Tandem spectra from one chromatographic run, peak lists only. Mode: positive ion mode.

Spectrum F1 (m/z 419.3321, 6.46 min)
strong (>30%): 100.111 156.102
medium (5-30%): 101.114 128.106 199.181 213.197 227.176 241.191 354.275 368.291 419.337
weak (<5%): 114.091 129.104 142.086 149.023 211.155 283.201 357.297 416.824

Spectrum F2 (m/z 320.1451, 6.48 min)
strong (>30%): 131.049
medium (5-30%): 95.084 107.048 129.069 129.101 132.052 145.064 148.075 149.060 173.060 190.086
weak (<5%): 110.059 115.053 117.069 130.105 155.060 208.096 238.155

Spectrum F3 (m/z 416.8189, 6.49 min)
strong (>30%): 100.111 156.101
medium (5-30%): 101.114 114.090 128.106 142.086 199.181 213.196 227.176 241.191 354.275 357.297 368.290
weak (<5%): 224.164 283.202 355.279 416.823

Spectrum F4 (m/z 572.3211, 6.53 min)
strong (>30%): 100.110 129.101 131.048 133.086 320.149 489.856 516.869 568.437 568.935 569.430
medium (5-30%): 132.065 145.062 177.112 187.107 188.103 257.197 302.136 321.153 354.275 405.332 419.339 419.838 474.847 475.348 498.858 517.369 517.871 567.941

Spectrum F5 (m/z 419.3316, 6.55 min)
strong (>30%): 100.111 128.106 156.101 354.275
medium (5-30%): 101.114 112.086 114.091 142.086 199.180 213.196 225.170 227.176 241.191 283.202 355.278 368.291 416.823 419.337
weak (<5%): 157.105 224.165 255.207 357.297 382.306

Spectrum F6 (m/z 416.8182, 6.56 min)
strong (>30%): 100.111 128.106 156.102
medium (5-30%): 101.114 112.086 114.090 142.086 199.180 213.196 225.171 227.176 241.191 255.207 283.202 354.275 355.278 368.290 416.823
weak (<5%): 129.107 157.105 224.164 352.271 357.297 382.306

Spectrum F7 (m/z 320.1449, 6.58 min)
strong (>30%): 129.069 129.101 131.049 144.080
medium (5-30%): 95.084 107.047 109.101 115.053 130.104 132.052 133.064 145.064 148.076 149.059 155.059 157.064 172.076 173.060 210.091 227.119 273.122
weak (<5%): 97.100 100.111 111.043 115.086 128.062 145.085 208.097

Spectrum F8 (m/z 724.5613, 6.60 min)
strong (>30%): 100.111 354.275 481.375
medium (5-30%): 129.103 133.085 156.102 199.180 224.165 225.167 227.175 355.279 368.290 387.190 435.841 482.379
weak (<5%): 101.114 128.106 228.179 241.191 255.208 358.271 365.208 436.343 483.379 495.391

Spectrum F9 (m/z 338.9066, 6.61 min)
strong (>30%): 131.048 173.060 320.150
medium (5-30%): 100.111 129.102 132.052 145.065 148.075 149.059 190.086 191.070 208.097 260.128 302.139 303.142 312.229 313.207 316.229 321.153 322.232 328.235
weak (<5%): 107.048 174.064 190.122 274.144 292.155 298.202 322.903

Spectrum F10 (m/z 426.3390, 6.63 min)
strong (>30%): 100.111
medium (5-30%): 101.114 128.106 129.103 133.085 152.070 156.102 213.196 241.191 357.297 368.291 426.345
weak (<5%): 267.171

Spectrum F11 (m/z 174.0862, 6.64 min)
strong (>30%): 130.065 144.044 159.068
medium (5-30%): 116.049 131.071 145.047
weak (<5%): 103.053 158.060 160.071

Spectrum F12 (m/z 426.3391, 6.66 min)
strong (>30%): 100.111
medium (5-30%): 101.114 128.106 129.103 152.070 156.102 213.196 241.191 368.291 426.344
weak (<5%): 133.086 267.171 283.202 357.297 369.294 410.297

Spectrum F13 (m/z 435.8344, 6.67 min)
strong (>30%): 100.111 128.106 435.840
medium (5-30%): 101.114 102.066 112.086 118.068 124.080 129.102 133.085 142.086 146.093 155.098 156.101 177.111 231.153 241.191 259.147 269.186 352.271 357.297 371.313 372.231 374.279 376.791 377.292 386.247 426.836

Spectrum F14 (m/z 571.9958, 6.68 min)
strong (>30%): 102.066 133.085 144.076 146.093 166.090 177.112 188.103 210.117
medium (5-30%): 117.090 124.080 131.070 134.089 155.099 168.108 175.097 199.126 221.138 232.129 243.150 254.144 265.167 276.156 298.170 345.177 353.215 568.928 569.433 570.331

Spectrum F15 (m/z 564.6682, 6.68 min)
strong (>30%): 102.066 124.080 133.085 155.098 177.112 199.125 221.139
medium (5-30%): 117.090 131.070 134.089 146.093 166.091 168.107 178.118 232.130 243.152 258.144 265.165 287.176 309.190 484.312 560.930 561.433 561.936 562.437
weak (<5%): 123.058 190.120 353.218

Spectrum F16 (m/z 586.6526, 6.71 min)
strong (>30%): 133.085 144.077 166.090 177.112 188.103
medium (5-30%): 102.066 103.038 117.090 124.080 134.089 146.093 155.098 168.106 199.126 210.115 221.139 232.128 243.151 254.142 265.164 276.156 331.197 423.830 424.333 426.346 582.442 582.940 586.659

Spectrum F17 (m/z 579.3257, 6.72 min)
strong (>30%): 102.066 124.080 133.085 155.098 177.112 199.125 221.139
medium (5-30%): 117.091 131.069 144.076 146.093 168.106 187.107 243.151 265.165 288.138 309.192 329.183 401.221 442.265 575.935 576.438 579.334
weak (<5%): 111.071 175.097 188.104 190.120 287.181

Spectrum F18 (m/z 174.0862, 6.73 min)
strong (>30%): 130.064 144.044 159.068
medium (5-30%): 116.049 131.071 145.047
weak (<5%): 158.060 160.071

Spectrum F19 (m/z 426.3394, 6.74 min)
strong (>30%): 100.111 156.102
medium (5-30%): 101.114 128.106 199.181 213.196 227.176 241.191 354.275 368.291 371.313 426.344
weak (<5%): 157.105 225.170 283.202 355.279 423.831

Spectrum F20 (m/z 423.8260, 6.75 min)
strong (>30%): 100.111 156.102
medium (5-30%): 101.114 128.106 199.180 213.196 227.176 241.191 354.275 368.291 371.313
weak (<5%): 114.090 142.086 157.105 225.170 283.201 355.279 423.831

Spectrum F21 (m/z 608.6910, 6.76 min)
strong (>30%): 133.085 155.099 177.112 221.138
medium (5-30%): 102.066 117.090 124.080 134.088 144.076 146.093 168.107 178.115 188.103 190.120 199.126 243.151 265.165 287.178 309.190 601.899
weak (<5%): 111.072 131.069 166.090 187.107 254.142 353.217 583.887 602.395

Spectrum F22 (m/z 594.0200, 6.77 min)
strong (>30%): 124.080 133.085 155.098 177.112 199.126 221.139 340.259 467.359
medium (5-30%): 102.067 145.072 146.095 156.100 168.106 190.121 243.151 258.146 265.165 287.175 304.152 341.262 345.176 354.275 568.930 589.945 590.335 590.924 592.337 592.425

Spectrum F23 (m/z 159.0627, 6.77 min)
strong (>30%): 115.054 116.049 117.057 130.065 144.044
medium (5-30%): 100.942 102.044 103.053 112.060 113.068 115.079 116.006 116.978 128.062 129.064 131.069 132.080 142.066 145.047
weak (<5%): 95.084 96.041 97.026 99.990 104.057 114.045 125.001 144.086 146.041

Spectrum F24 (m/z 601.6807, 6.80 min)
strong (>30%): 133.085 155.098 177.112 340.261 467.360
medium (5-30%): 100.111 102.064 123.060 134.089 144.076 168.107 199.125 221.139 232.129 243.152 250.140 254.144 265.162 314.169 341.263 354.275 383.798 468.362 598.454 599.426 599.451 599.650 601.672

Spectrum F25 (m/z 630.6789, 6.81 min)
strong (>30%): 124.080 133.085 144.077 177.112 630.686
medium (5-30%): 102.066 117.090 134.089 146.093 155.099 166.091 168.107 188.103 199.125 210.117 221.139 232.130 243.151 254.144 265.164 276.155 287.167 301.844 331.194 627.946 628.444 628.875 629.023

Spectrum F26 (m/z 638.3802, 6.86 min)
strong (>30%): 102.067 124.080 133.085 146.093 155.099 177.112 199.125 221.138
medium (5-30%): 117.090 131.069 134.088 144.075 166.090 167.087 168.108 175.096 178.116 210.117 243.152 261.161 265.162 309.190 329.180 353.213 392.257 448.850 635.401 636.862

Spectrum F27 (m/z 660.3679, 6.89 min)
strong (>30%): 133.085 166.090 177.112 188.102 221.139
medium (5-30%): 102.067 103.037 117.089 124.080 131.070 134.089 144.078 146.093 155.098 168.108 199.126 210.118 232.127 243.151 254.141 265.164 344.142 392.255 433.352 448.850 529.879 656.950 660.375

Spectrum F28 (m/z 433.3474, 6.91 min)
strong (>30%): 100.111
medium (5-30%): 101.114 128.106 156.102 213.196 241.191 368.291 371.313 433.352
weak (<5%): 313.260 369.294

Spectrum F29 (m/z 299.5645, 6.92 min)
strong (>30%): 129.102 257.197
medium (5-30%): 95.084 101.106 109.100 129.070 130.086 130.104 133.064 147.113 192.102 215.833 240.170 258.190 266.202 266.705 274.876 275.208 280.880 281.215 285.888
weak (<5%): 97.100 119.084 157.064 175.076 222.160 276.210 279.884

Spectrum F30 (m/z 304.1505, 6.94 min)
strong (>30%): 129.069 129.102
medium (5-30%): 95.085 105.069 107.085 115.053 121.100 128.062 130.073 132.080 133.065 146.096 157.065 191.119 192.102
weak (<5%): 98.095 100.111 110.096 123.117 130.105 134.957 174.091 175.075

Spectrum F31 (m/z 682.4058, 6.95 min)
strong (>30%): 102.066 124.080 133.085 177.112 221.139 329.182 340.261 453.343
medium (5-30%): 144.077 146.094 155.098 168.105 187.108 188.104 199.126 200.128 212.133 243.154 265.165 287.179 304.131 356.219 448.853 467.358 503.251 670.879 679.888 680.384

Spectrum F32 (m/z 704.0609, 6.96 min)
strong (>30%): 124.080 133.086 166.090 177.112 210.116
medium (5-30%): 102.066 117.090 131.070 144.076 146.093 155.098 168.107 187.107 188.102 190.120 199.126 221.138 232.129 243.152 254.143 265.166 276.156 329.182 534.806 701.908 702.408 702.474 704.061

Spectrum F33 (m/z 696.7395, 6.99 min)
strong (>30%): 133.085 177.113 534.311 534.813
medium (5-30%): 102.066 117.090 124.080 144.076 146.093 155.099 166.090 199.125 221.139 243.153 265.165 354.276 419.305 467.358 512.253 530.256 535.315 535.814 627.947 628.451 650.448 689.699 693.382 694.385

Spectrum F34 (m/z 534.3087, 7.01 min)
strong (>30%): 133.085 534.313
medium (5-30%): 102.067 124.080 129.102 146.093 147.113 155.100 177.112 399.713 502.313 502.814
weak (<5%): 100.110 120.080 131.069 134.087 144.077 146.026 168.107 199.125 221.138 294.184 329.181 400.216 443.230 443.732 525.307 525.808

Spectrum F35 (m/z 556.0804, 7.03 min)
strong (>30%): 102.066 124.080 133.085 155.098 177.112
medium (5-30%): 134.089 144.077 146.093 166.090 168.107 190.119 199.126 221.138 243.151 265.164 309.191
weak (<5%): 111.072 117.090 131.070 175.097 178.115 188.103 210.116 279.840 353.218

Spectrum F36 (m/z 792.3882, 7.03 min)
strong (>30%): 159.092 413.182 512.250
medium (5-30%): 130.065 133.086 144.068 177.112 187.087 253.097 260.139 263.143 270.123 284.125 296.124 312.134 330.145 387.166 403.198 414.185 431.193 432.196 513.254 530.261 531.264 643.343
weak (<5%): 160.095 166.090 514.256

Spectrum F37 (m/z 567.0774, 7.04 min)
strong (>30%): 102.066 124.080 133.085 155.099 177.112 221.139
medium (5-30%): 131.070 144.076 146.093 166.090 168.107 178.116 188.103 190.120 199.125 243.151 265.164 309.192 563.322 565.373
weak (<5%): 117.091 134.088 175.097 210.116 232.130 279.841 563.822 564.325

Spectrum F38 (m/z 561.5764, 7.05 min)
strong (>30%): 124.080 133.086 146.094 155.099 177.112
medium (5-30%): 102.066 104.052 117.091 129.101 131.070 144.076 157.096 166.091 168.107 188.104 190.120 199.125 210.116 221.139 232.129 243.152 265.165 288.138 304.156 329.180 448.854 549.320 554.316

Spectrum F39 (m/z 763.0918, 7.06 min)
strong (>30%): 133.085 144.077 177.112 221.139 304.155 758.470 763.099
medium (5-30%): 102.067 117.090 124.079 146.093 166.089 188.105 199.126 210.115 232.129 243.153 254.141 265.162 354.274 441.297 512.252 530.261 568.948 603.940 604.956 605.461 759.469

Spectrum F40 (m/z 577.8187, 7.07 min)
strong (>30%): 102.066 124.080 133.085 155.099 177.112 221.139
medium (5-30%): 117.090 131.069 134.089 144.076 146.093 166.090 168.107 175.097 188.103 190.120 199.125 243.152 265.165 304.155 309.192
weak (<5%): 111.072 178.116 210.115 212.132 232.129 279.840 305.157

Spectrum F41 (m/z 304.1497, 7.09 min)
strong (>30%): 129.069
medium (5-30%): 115.053 128.061 130.073 132.080 133.064 157.065 192.102
weak (<5%): 174.091

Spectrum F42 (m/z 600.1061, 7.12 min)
strong (>30%): 102.066 124.080 133.085 146.093 155.099 177.112 221.138
medium (5-30%): 117.090 131.070 134.088 144.077 166.090 168.107 188.103 190.120 199.125 243.151 265.165 275.176 304.155 309.190 435.824 436.324 438.304 441.863
weak (<5%): 175.097 210.116 442.367

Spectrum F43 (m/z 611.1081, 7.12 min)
strong (>30%): 102.066 124.080 133.085 146.093 155.099 177.112 221.138
medium (5-30%): 117.091 131.070 144.077 166.090 168.107 188.103 190.120 199.125 212.133 232.129 243.152 265.165 304.154 309.192 452.822
weak (<5%): 134.089 175.095 178.115 210.116 254.142 305.158

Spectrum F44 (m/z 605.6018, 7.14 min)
strong (>30%): 124.080 133.086 177.113 304.155 441.867
medium (5-30%): 102.066 144.077 146.093 155.099 166.090 168.106 188.104 190.120 199.125 210.116 221.138 232.130 243.150 254.143 265.166 305.158 423.856 424.358 442.369 442.869 586.394 602.293 603.301

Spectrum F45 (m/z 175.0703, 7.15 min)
strong (>30%): 130.065 144.044 159.068
medium (5-30%): 116.049 128.061 129.069 131.071 145.048 160.071
weak (<5%): 103.053 115.054 143.073 155.061

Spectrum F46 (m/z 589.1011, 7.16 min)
strong (>30%): 124.080 133.085 177.112 221.138 304.154 561.938 562.440
medium (5-30%): 102.067 117.090 129.070 144.076 146.093 155.099 157.064 166.090 168.109 188.103 190.119 199.124 243.151 265.164 305.157 309.193 322.167 426.839 427.332 428.815 568.942

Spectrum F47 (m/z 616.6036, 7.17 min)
strong (>30%): 102.066 124.080 133.085 177.112 221.138 304.154
medium (5-30%): 144.076 146.093 155.099 166.090 168.107 188.103 190.122 199.125 210.118 232.128 243.152 265.166 267.135 296.218 297.152 305.156 322.165 354.274 452.820 453.322 456.843 458.819

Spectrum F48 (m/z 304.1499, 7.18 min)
strong (>30%): 129.069
medium (5-30%): 115.053 128.061 130.073 132.080 133.064 157.065
weak (<5%): 155.060 192.102

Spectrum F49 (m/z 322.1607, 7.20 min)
strong (>30%): 129.069
medium (5-30%): 115.053 128.061 130.073 132.080 133.064 157.065
weak (<5%): 175.076 192.102

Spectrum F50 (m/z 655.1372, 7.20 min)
strong (>30%): 102.066 124.080 133.085 155.099 177.112 221.139
medium (5-30%): 117.091 131.070 144.076 146.093 166.090 168.107 175.096 188.103 190.120 199.125 210.117 212.133 232.129 243.151 265.165 304.154 309.191 322.166 328.185 329.182
weak (<5%): 134.089 287.176

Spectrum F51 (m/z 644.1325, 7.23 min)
strong (>30%): 304.155
medium (5-30%): 102.066 124.080 133.085 146.093 155.099 168.107 177.112 199.125 221.138 305.157 322.166
weak (<5%): 166.089 175.077 188.104 190.120 232.129 243.151 265.165 482.888

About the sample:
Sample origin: Photorhabdus or Xenorhabdus
Acquired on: impact
Preparation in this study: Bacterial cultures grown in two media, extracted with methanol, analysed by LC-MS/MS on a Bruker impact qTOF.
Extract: methanol
Material: bacterial culture extract
Method: Bruker impact qTOF LC-MS/MS
Title: PhotoXeno Thai screen
MassIVE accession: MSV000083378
